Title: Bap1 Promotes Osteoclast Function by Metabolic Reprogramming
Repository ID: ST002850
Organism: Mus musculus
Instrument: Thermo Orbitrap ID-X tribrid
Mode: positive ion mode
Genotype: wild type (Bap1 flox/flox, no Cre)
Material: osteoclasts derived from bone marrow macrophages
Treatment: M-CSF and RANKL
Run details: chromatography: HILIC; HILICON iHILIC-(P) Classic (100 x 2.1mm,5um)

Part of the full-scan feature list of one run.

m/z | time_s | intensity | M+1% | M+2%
786.164 | 287 | 1.2e5 | 39 | -
116.073 | 287 | 1.2e5 | - | -
553.298 | 287 | 1.2e5 | 30 | -
917.524 | 287 | 6.0e4 | 120 | -
219.019 | 287 | 5.8e4 | - | -
288.228 | 287 | 4.7e4 | - | -
474.304 | 287 | 4.1e4 | - | -
233.915 | 287 | 3.6e4 | - | -
612.019 | 287 | 3.6e4 | 125 | -
116.075 | 287 | 3.1e4 | - | -
487.324 | 287 | 2.5e4 | - | -
327.159 | 287 | 2.1e4 | - | -
657.429 | 287 | 2.0e4 | - | -
116.077 | 287 | 1.9e4 | - | -
116.076 | 287 | 1.8e4 | - | -
173.128 | 287 | 1.7e4 | - | -
430.266 | 289 | 6.6e4 | - | -
231.145 | 289 | 6.1e4 | - | -
409.748 | 289 | 4.8e4 | - | -
511.233 | 289 | 4.7e4 | - | -
128.071 | 289 | 3.2e4 | - | -
174.033 | 290 | 1.5e5 | - | -
343.161 | 290 | 9.1e4 | - | -
429.763 | 290 | 5.9e4 | - | -
348.170 | 290 | 5.0e4 | - | -
178.071 | 290 | 4.0e4 | - | -
805.911 | 290 | 3.1e4 | 73 | -
346.198 | 290 | 3.0e4 | - | -
389.239 | 290 | 1.9e4 | - | -
456.318 | 290 | 1.5e4 | - | -
157.170 | 290 | 1.3e4 | - | -
147.113 | 290 | 1.3e4 | - | -
306.081 | 292 | 1.0e5 | - | -
135.030 | 292 | 9.1e4 | - | -
100.076 | 292 | 8.0e4 | - | -
152.060 | 292 | 5.8e4 | - | -
402.144 | 292 | 4.8e4 | - | -
318.203 | 292 | 4.2e4 | - | -
729.892 | 292 | 3.1e4 | - | -
388.073 | 292 | 2.5e4 | - | -
427.192 | 292 | 2.1e4 | - | -
121.101 | 292 | 1.0e4 | - | -
180.138 | 292 | 1.0e4 | - | -
153.041 | 294 | 1.6e5 | - | -
264.108 | 294 | 1.4e5 | - | -
593.205 | 294 | 1.2e5 | - | -
153.054 | 294 | 1.0e5 | - | -
196.073 | 294 | 6.8e4 | - | -
320.164 | 294 | 6.3e4 | - | -
285.096 | 294 | 5.8e4 | - | -
652.041 | 294 | 4.8e4 | 98 | -
202.119 | 294 | 4.5e4 | - | -
152.053 | 294 | 4.5e4 | - | -
327.700 | 294 | 4.4e4 | 30 | -
615.187 | 294 | 4.4e4 | - | -
152.061 | 294 | 4.3e4 | - | -
443.214 | 294 | 3.6e4 | - | -
152.062 | 294 | 3.5e4 | - | -
286.679 | 294 | 3.0e4 | - | -
902.310 | 294 | 2.9e4 | - | -
397.182 | 294 | 2.8e4 | - | -
156.102 | 294 | 2.4e4 | - | -
428.287 | 294 | 2.1e4 | - | -
342.152 | 294 | 2.1e4 | - | -
115.075 | 294 | 1.8e4 | - | -
322.055 | 294 | 1.6e4 | - | -
304.100 | 294 | 1.6e4 | - | -
246.097 | 294 | 1.2e4 | - | -
274.089 | 295 | 1.8e5 | 11 | -
597.853 | 295 | 1.4e5 | 49 | -
636.246 | 295 | 6.5e4 | - | -
250.092 | 295 | 6.4e4 | - | -
150.055 | 295 | 4.0e4 | - | -
238.071 | 295 | 3.6e4 | - | -
419.240 | 295 | 3.2e4 | - | -
672.362 | 295 | 2.9e4 | - | -
110.035 | 295 | 2.3e4 | - | -
336.109 | 295 | 2.3e4 | - | -
470.272 | 295 | 2.2e4 | - | -
148.097 | 295 | 2.1e4 | - | -
77.528 | 295 | 1.5e4 | - | -
529.345 | 295 | 1.4e4 | - | -
588.372 | 297 | 1.7e5 | 31 | -
294.181 | 297 | 1.7e5 | 12 | -
332.075 | 297 | 1.6e5 | - | -
641.201 | 297 | 1.6e5 | 23 | -
173.478 | 297 | 1.2e5 | - | -
976.447 | 297 | 1.1e5 | 70 | -
121.028 | 297 | 9.6e4 | - | -
197.044 | 297 | 8.5e4 | - | -
414.087 | 297 | 5.9e4 | - | -
167.034 | 297 | 5.4e4 | - | -
151.039 | 297 | 5.4e4 | - | -
214.071 | 297 | 5.3e4 | - | -
215.055 | 297 | 5.0e4 | - | -
430.771 | 297 | 4.9e4 | - | -
232.082 | 297 | 4.7e4 | - | -
196.060 | 297 | 4.6e4 | - | -
505.280 | 297 | 3.9e4 | - | -
179.034 | 297 | 3.6e4 | - | -
228.196 | 297 | 3.5e4 | - | -
262.128 | 297 | 3.5e4 | - | -
332.711 | 297 | 3.4e4 | - | -
322.187 | 297 | 3.3e4 | - | -
713.321 | 297 | 2.8e4 | - | -
235.913 | 297 | 2.8e4 | - | -
391.234 | 297 | 2.5e4 | - | -
77.528 | 297 | 1.9e4 | - | -
311.111 | 297 | 1.9e4 | - | -
154.061 | 297 | 1.9e4 | - | -
68.523 | 297 | 1.7e4 | - | -
98.072 | 297 | 1.7e4 | - | -
413.091 | 297 | 1.3e4 | - | -
643.281 | 299 | 8.7e4 | 77 | -
473.272 | 299 | 7.8e4 | - | -
143.082 | 299 | 6.2e4 | - | -
430.277 | 299 | 4.0e4 | - | -
178.050 | 299 | 2.3e4 | - | -
196.133 | 299 | 2.1e4 | - | -
529.335 | 299 | 2.0e4 | - | -
378.066 | 299 | 1.9e4 | - | -
103.131 | 299 | 1.5e4 | - | -
229.155 | 301 | 1.4e5 | - | -
146.980 | 301 | 1.4e5 | - | -
557.341 | 301 | 9.9e4 | - | -
654.357 | 301 | 4.7e4 | - | -
672.721 | 301 | 4.3e4 | 113 | -
389.251 | 301 | 4.1e4 | - | -
399.235 | 301 | 3.9e4 | - | -
376.128 | 301 | 3.5e4 | - | -
245.124 | 301 | 3.4e4 | - | -
798.738 | 301 | 3.1e4 | - | -
122.081 | 301 | 2.8e4 | - | -
249.054 | 301 | 2.2e4 | - | -
314.110 | 301 | 2.2e4 | - | -
106.053 | 301 | 2.2e4 | - | -
158.092 | 301 | 2.0e4 | - | -
162.108 | 302 | 1.6e5 | - | -
349.118 | 302 | 1.5e5 | - | -
460.277 | 302 | 8.0e4 | - | -
400.227 | 302 | 5.8e4 | - | -
248.113 | 302 | 5.5e4 | - | -
361.221 | 302 | 4.9e4 | - | -
599.304 | 302 | 4.4e4 | - | -
373.219 | 302 | 4.2e4 | - | -
587.315 | 302 | 3.9e4 | - | -
762.425 | 302 | 3.2e4 | - | -
334.161 | 302 | 2.6e4 | - | -
876.430 | 302 | 2.4e4 | - | -
174.077 | 302 | 2.1e4 | - | -
106.065 | 302 | 1.8e4 | - | -
85.028 | 302 | 1.7e4 | - | -
139.095 | 302 | 1.7e4 | - | -
95.049 | 304 | 1.7e5 | - | -
103.039 | 304 | 1.1e5 | - | -
472.290 | 304 | 1.0e5 | 47 | -
173.479 | 304 | 8.8e4 | - | -
318.300 | 304 | 6.6e4 | - | -
274.176 | 304 | 6.2e4 | - | -
815.461 | 304 | 5.5e4 | - | -
798.575 | 304 | 5.1e4 | - | -
391.212 | 304 | 5.0e4 | - | -
798.406 | 304 | 4.8e4 | - | -
725.379 | 304 | 4.2e4 | 95 | -
531.407 | 304 | 4.1e4 | - | -
531.325 | 304 | 3.9e4 | - | -
760.585 | 304 | 3.8e4 | - | -
372.142 | 304 | 3.6e4 | - | -
782.569 | 304 | 3.4e4 | - | -
482.272 | 304 | 3.3e4 | - | -
589.338 | 304 | 2.5e4 | - | -
334.690 | 304 | 2.1e4 | - | -
145.985 | 304 | 2.0e4 | - | -
126.066 | 304 | 2.0e4 | - | -
152.082 | 304 | 1.8e4 | - | -
149.018 | 304 | 1.3e4 | - | -
102.091 | 306 | 1.6e5 | - | -
101.017 | 306 | 1.3e5 | - | -
163.109 | 306 | 1.2e5 | - | -
582.324 | 306 | 1.1e5 | 29 | -
302.207 | 306 | 8.7e4 | - | -
554.276 | 306 | 5.1e4 | 32 | -
692.357 | 306 | 3.5e4 | - | -
393.225 | 306 | 3.4e4 | - | -
103.054 | 306 | 3.4e4 | - | -
276.168 | 306 | 3.0e4 | - | -
404.123 | 306 | 2.9e4 | - | -
679.370 | 306 | 2.7e4 | - | -
348.213 | 306 | 2.5e4 | - | -
383.218 | 306 | 2.3e4 | - | -
227.103 | 306 | 2.1e4 | - | -
460.288 | 306 | 2.0e4 | - | -
159.113 | 306 | 2.0e4 | - | -
109.065 | 306 | 1.9e4 | - | -
320.693 | 306 | 1.7e4 | - | -
123.067 | 306 | 1.7e4 | - | -
474.267 | 308 | 1.8e5 | 17 | -
415.224 | 308 | 1.3e5 | 41 | -
542.330 | 308 | 1.1e5 | 28 | -
166.058 | 308 | 4.6e4 | - | -
